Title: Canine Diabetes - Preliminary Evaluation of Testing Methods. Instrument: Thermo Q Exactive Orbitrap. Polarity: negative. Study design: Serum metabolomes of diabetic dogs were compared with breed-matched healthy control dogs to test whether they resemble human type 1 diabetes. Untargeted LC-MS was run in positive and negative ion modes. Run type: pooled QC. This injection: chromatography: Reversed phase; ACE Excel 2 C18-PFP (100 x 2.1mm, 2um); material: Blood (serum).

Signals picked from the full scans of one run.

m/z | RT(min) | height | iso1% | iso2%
834.8416 | 0.65 | 2.9e5 | - | -
262.9188 | 0.65 | 2.7e5 | - | -
774.8413 | 0.65 | 2.6e5 | 26 | -
928.8363 | 0.65 | 2.1e5 | - | -
842.8303 | 0.65 | 2.1e5 | - | -
758.8708 | 0.65 | 2.0e5 | - | -
690.8803 | 0.65 | 2.0e5 | - | -
868.8388 | 0.65 | 1.9e5 | - | -
602.8546 | 0.65 | 1.6e5 | - | -
910.8186 | 0.65 | 1.6e5 | 26 | -
670.8445 | 0.65 | 1.5e5 | - | -
738.8313 | 0.65 | 1.5e5 | 47 | -
806.8183 | 0.65 | 1.3e5 | 74 | -
942.7935 | 0.65 | 1.2e5 | - | -
960.7822 | 0.65 | 1.2e5 | - | -
720.8466 | 0.65 | 1.2e5 | - | -
748.8325 | 0.65 | 1.1e5 | 46 | -
816.8213 | 0.65 | 1.1e5 | 39 | -
247.9483 | 0.65 | 1.0e5 | - | -
831.8315 | 0.65 | 1.0e5 | - | -
808.8339 | 0.65 | 8.1e5 | 21 | 11
876.8218 | 0.65 | 5.3e5 | 19 | -
484.8713 | 0.65 | 4.6e5 | - | -
620.8445 | 0.65 | 4.6e5 | - | -
552.8580 | 0.65 | 4.5e5 | 12 | 20
196.9468 | 0.65 | 4.5e5 | - | -
944.8086 | 0.65 | 3.5e5 | 20 | -
688.8318 | 0.65 | 3.0e5 | - | -
416.8835 | 0.65 | 2.8e5 | - | -
348.8954 | 0.65 | 2.6e5 | - | -
186.9293 | 0.65 | 2.3e5 | - | -
824.8063 | 0.65 | 2.3e5 | - | -
530.8688 | 0.65 | 1.8e5 | - | -
892.7951 | 0.65 | 1.8e5 | - | -
902.8276 | 0.65 | 1.8e5 | - | -
826.8629 | 0.65 | 1.3e5 | - | -
664.8778 | 0.65 | 1.3e5 | - | -
874.8061 | 0.65 | 1.2e5 | 46 | -
398.8940 | 0.65 | 1.2e5 | - | -
884.8071 | 0.65 | 1.1e5 | - | -
